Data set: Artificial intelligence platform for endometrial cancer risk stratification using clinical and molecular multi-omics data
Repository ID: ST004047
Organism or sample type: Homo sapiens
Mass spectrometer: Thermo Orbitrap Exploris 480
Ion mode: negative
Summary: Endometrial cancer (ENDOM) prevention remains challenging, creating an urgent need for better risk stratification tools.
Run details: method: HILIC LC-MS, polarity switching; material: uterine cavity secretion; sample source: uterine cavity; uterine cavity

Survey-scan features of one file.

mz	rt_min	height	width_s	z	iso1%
721.959	6.98	1.0e6	15	-	-
581.044	6.98	6.0e5	4	-	-
823.961	6.98	4.6e5	5	-	-
341.109	6.99	1.2e6	5	-	-
417.037	6.99	8.1e5	10	1	37
401.130	6.99	6.7e5	5	-	-
236.065	6.99	6.1e5	5	-	-
868.924	6.99	5.4e5	4	-	-
676.963	6.99	5.4e5	12	-	-
82.004	6.99	5.2e5	4	-	-
811.948	6.99	5.1e5	5	-	-
410.970	6.99	3.6e5	13	-	-
340.125	7.00	4.9e5	5	-	-
179.067	7.00	4.6e5	4	-	-
360.989	7.00	4.1e5	10	-	-
1116.575	7.00	3.8e5	5	-	-
99.009	7.01	7.5e5	12	-	-
179.046	7.01	6.0e5	7	-	-
71.014	7.01	5.8e5	8	-	-
1044.928	7.01	4.4e5	2	-	-
814.959	7.01	3.7e5	5	-	-
610.960	7.02	5.0e6	5	1	13
774.969	7.02	1.7e6	5	-	-
856.969	7.02	9.8e5	3	-	-
790.943	7.02	6.5e5	4	-	-
708.937	7.02	5.7e5	5	-	-
768.965	7.02	5.5e5	3	-	-
874.930	7.02	5.4e5	3	-	-
915.931	7.02	4.3e5	4	-	-
727.962	7.02	4.2e5	5	-	-
692.964	7.03	3.3e6	5	1	18
178.963	7.03	1.1e6	5	-	-
119.017	7.03	1.0e6	12	-	-
342.876	7.03	9.6e5	4	-	-
424.879	7.03	9.0e5	4	-	-
462.929	7.03	7.0e5	4	-	-
544.932	7.03	6.9e5	5	-	-
506.883	7.03	6.3e5	4	-	-
588.886	7.03	6.0e5	5	-	-
404.944	7.03	6.0e5	5	-	-
626.934	7.03	5.9e5	5	-	-
798.927	7.03	5.1e5	4	-	-
670.889	7.03	4.8e5	4	-	-
380.925	7.03	4.5e5	5	-	-
674.976	7.03	3.9e5	5	-	-
296.973	7.04	3.9e6	15	1	6
78.959	7.04	3.5e6	3	-	-
378.977	7.04	2.1e6	15	-	-
460.980	7.04	1.6e6	13	-	-
260.873	7.04	1.4e6	4	-	-
98.956	7.04	1.1e6	5	-	-
214.970	7.04	7.8e5	13	-	-
650.953	7.04	7.2e5	5	-	-
624.986	7.04	6.5e5	15	-	-
880.932	7.04	5.9e5	4	-	-
707.762	7.04	5.9e5	4	2	70
240.938	7.04	5.9e5	5	-	-
322.941	7.04	5.8e5	5	-	-
216.919	7.04	5.7e5	4	-	-
238.891	7.04	5.7e5	4	-	-
568.950	7.04	5.0e5	7	-	-
274.899	7.04	4.4e5	3	-	-
268.933	7.04	4.0e5	3	-	-
752.892	7.04	3.9e5	4	-	-
962.934	7.04	3.9e5	3	-	-
739.942	7.04	3.8e5	5	-	-
118.942	7.05	1.6e6	5	-	-
298.922	7.05	8.9e5	5	-	-
696.771	7.05	8.0e5	4	2	78
486.947	7.05	5.0e5	5	-	-
718.754	7.05	3.7e5	5	2	88
716.925	7.05	3.6e5	5	-	-
542.983	7.08	9.2e5	15	-	-
102.020	7.08	4.7e5	54	-	-
896.047	7.08	4.4e5	5	-	-
130.087	7.08	3.8e5	54	-	-
650.038	7.10	2.9e6	5	1	26
282.039	7.10	1.1e6	6	-	-
302.534	7.10	1.1e6	5	2	20
814.044	7.10	9.4e5	5	1	34
710.059	7.10	9.3e5	5	1	48
281.058	7.10	6.8e5	11	2	23
706.989	7.10	4.2e5	15	-	-
607.087	7.11	3.0e6	6	1	22
563.124	7.11	2.8e6	5	1	23
732.041	7.11	2.0e6	5	1	28
585.106	7.11	1.7e6	7	1	28
111.020	7.11	5.1e5	27	-	-
277.042	7.11	4.1e5	11	-	-
172.958	7.13	4.5e6	9	-	-
215.033	7.13	4.3e6	4	-	-
110.985	7.13	3.3e6	15	-	-
116.929	7.13	2.4e6	4	-	-
196.994	7.13	1.8e6	7	-	-
124.007	7.13	1.1e6	7	-	-
325.114	7.13	7.0e5	8	-	-
267.073	7.13	6.3e5	7	-	-
244.083	7.13	4.4e5	4	-	-
173.958	7.13	4.3e5	9	-	-
221.031	7.13	4.0e5	4	-	-
126.905	7.14	2.4e6	4	-	-
217.030	7.14	1.3e6	3	-	-
232.925	7.14	1.2e6	8	-	-
377.086	7.14	8.1e5	4	-	-
178.984	7.14	5.0e5	7	-	-
280.978	7.14	4.7e5	7	-	-
256.961	7.14	4.4e5	6	-	-
129.019	7.14	4.0e5	10	-	-
345.231	7.15	3.6e6	3	-	-
154.947	7.15	2.1e6	9	-	-
116.973	7.15	1.8e6	3	-	-
347.228	7.15	1.0e6	3	-	-
369.276	7.15	9.2e5	5	-	-
150.042	7.15	8.6e5	15	-	-
362.982	7.15	8.5e5	4	-	-
118.970	7.15	6.3e5	3	-	-
614.047	7.15	3.7e5	9	-	-
192.988	7.16	1.7e6	15	-	-
75.009	7.16	1.0e6	11	-	-
292.049	7.16	7.3e5	8	2	27
135.030	7.17	2.0e6	40	-	-
141.010	7.17	1.5e6	9	-	-
182.032	7.17	1.1e6	13	-	-
80.917	7.17	8.0e5	12	-	-
165.040	7.17	6.4e5	19	-	-
309.255	7.17	4.0e5	5	-	-
614.304	7.19	7.9e5	5	2	80
98.025	7.19	5.1e5	193	-	-
139.026	7.19	4.8e5	12	-	-
115.921	7.19	3.5e5	22	-	-
325.065	7.20	1.1e6	5	-	-
285.073	7.20	8.3e5	5	1	15
532.044	7.20	6.8e5	11	-	-
274.991	7.20	5.0e5	18	-	-
296.087	7.21	1.7e6	6	-	-
603.313	7.21	1.5e6	5	2	48
165.005	7.21	8.3e5	7	-	-
347.047	7.21	8.1e5	5	-	-
450.041	7.21	8.0e5	11	-	-
368.038	7.21	8.0e5	11	-	-
303.084	7.21	7.5e5	5	-	-
368.977	7.21	4.3e5	32	-	-
429.049	7.21	4.1e5	3	-	-
78.959	7.23	4.9e6	15	-	-
116.929	7.23	3.8e6	7	-	-
117.929	7.23	4.2e5	12	-	-
274.105	7.24	2.3e6	6	1	11
378.090	7.24	6.8e5	5	-	-
158.939	7.24	3.7e5	11	-	-
100.934	7.24	3.6e5	19	-	-
428.059	7.25	1.2e6	11	-	-
286.974	7.25	3.7e5	25	-	-
613.140	7.26	1.4e6	5	1	23
609.012	7.26	1.3e6	5	1	19
321.130	7.26	1.0e6	9	-	-
264.109	7.26	6.1e5	5	-	-
210.038	7.26	5.6e5	5	-	-
773.017	7.26	3.8e5	6	-	-
307.115	7.28	3.0e6	7	-	-
308.099	7.28	1.8e6	5	1	12
322.045	7.28	1.2e6	7	1	13
635.122	7.28	1.1e6	5	1	28
188.056	7.28	7.6e5	5	-	-
311.050	7.28	6.0e5	5	-	-
271.057	7.28	5.5e5	5	-	-
289.068	7.28	4.6e5	4	-	-
621.085	7.28	4.2e5	5	-	-
170.046	7.28	4.1e5	4	-	-
587.030	7.29	4.0e6	6	1	16
369.276	7.29	1.3e6	3	-	-
241.012	7.29	8.9e5	6	-	-
691.015	7.29	8.2e5	6	1	24
171.006	7.29	7.0e5	11	-	-
306.076	7.29	3.8e5	9	-	-
774.822	7.30	1.4e6	5	2	82
429.059	7.30	3.9e5	6	-	-
75.009	7.31	9.4e5	3	-	-
785.813	7.31	7.8e5	4	2	83
669.033	7.31	4.8e5	5	-	-
796.804	7.31	4.2e5	4	2	82
500.002	7.31	4.0e5	7	-	-
588.105	7.32	3.1e6	8	1	24
282.558	7.32	2.4e6	7	2	24
335.996	7.32	5.8e5	7	-	-
417.999	7.32	5.7e5	7	-	-
632.069	7.32	5.5e5	8	1	24
314.014	7.32	5.0e5	7	-	-
610.087	7.33	2.4e6	8	1	27
293.549	7.34	1.1e6	8	-	-
210.029	7.34	5.1e5	5	-	-
326.043	7.34	4.6e5	9	-	-
323.029	7.35	2.3e6	10	1	10
232.011	7.35	2.0e6	7	-	-
369.276	7.35	7.4e5	3	-	-
138.980	7.35	6.2e5	16	-	-
227.067	7.35	4.9e5	8	-	-
644.039	7.36	7.4e5	6	1	22
562.036	7.38	2.5e6	6	1	17
673.803	7.38	5.8e5	4	2	55
225.099	7.38	4.8e5	7	-	-
